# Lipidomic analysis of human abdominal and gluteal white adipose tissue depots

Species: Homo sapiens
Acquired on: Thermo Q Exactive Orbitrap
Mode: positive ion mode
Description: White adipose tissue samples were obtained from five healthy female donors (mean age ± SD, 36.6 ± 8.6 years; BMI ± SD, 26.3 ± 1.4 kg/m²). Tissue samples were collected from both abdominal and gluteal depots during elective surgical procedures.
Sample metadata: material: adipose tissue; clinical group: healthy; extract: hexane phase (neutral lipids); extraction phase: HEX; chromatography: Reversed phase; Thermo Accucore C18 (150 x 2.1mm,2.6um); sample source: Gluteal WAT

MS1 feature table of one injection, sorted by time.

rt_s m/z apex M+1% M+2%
2019 752.675 5.9e4 - -
2019 348.933 5.9e4 - -
2019 347.899 4.3e4 - -
2019 727.629 3.9e4 - -
2022 622.784 4.7e4 - -
2022 684.754 3.7e4 - -
2022 406.245 3.4e4 - -
2022 794.653 3.3e4 - -
2025 610.810 5.8e4 - -
2025 310.239 4.8e4 - -
2028 894.807 3.8e4 - -
2030 316.155 4.7e4 - -
2030 358.223 3.6e4 - -
2030 316.249 3.5e4 - -
2030 708.579 3.5e4 - -
2030 298.202 3.4e4 - -
2030 372.311 3.2e4 - -
2033 313.961 4.0e4 - -
2033 433.898 3.4e4 - -
2033 261.093 3.4e4 - -
2036 593.378 5.5e4 77 -
2036 292.986 3.9e4 - -
2036 530.372 3.2e4 - -
2038 646.381 4.4e4 - -
2038 656.549 3.9e4 - -
2038 681.485 3.6e4 - -
2038 738.590 3.0e4 - -
2041 269.139 3.5e4 - -
2044 299.895 3.9e4 - -
2046 460.328 3.7e4 - -
2046 453.358 3.7e4 - -
2046 360.239 3.7e4 - -
2049 287.149 3.6e4 - -
2052 549.381 4.1e4 - -
2052 306.243 3.4e4 - -
2054 600.883 4.4e4 - -
2054 713.614 3.0e4 - -
2057 652.247 3.9e4 - -
2057 340.212 3.2e4 - -
2057 259.133 3.0e4 - -
2057 318.228 2.9e4 - -
2060 794.652 3.5e4 - -
2065 556.422 4.1e4 - -
2068 678.798 3.9e4 - -
2068 643.534 3.6e4 - -
2070 586.434 3.7e4 - -
2073 329.280 3.6e4 - -
2073 272.877 3.2e4 - -
2073 626.465 3.1e4 - -
2076 310.239 3.6e4 - -
2076 410.951 3.2e4 - -
2078 654.496 3.5e4 - -
2081 295.212 4.2e4 - -
2084 726.589 4.0e4 - -
2084 439.342 3.3e4 - -
2086 542.444 3.4e4 - -
2089 317.116 3.3e4 - -
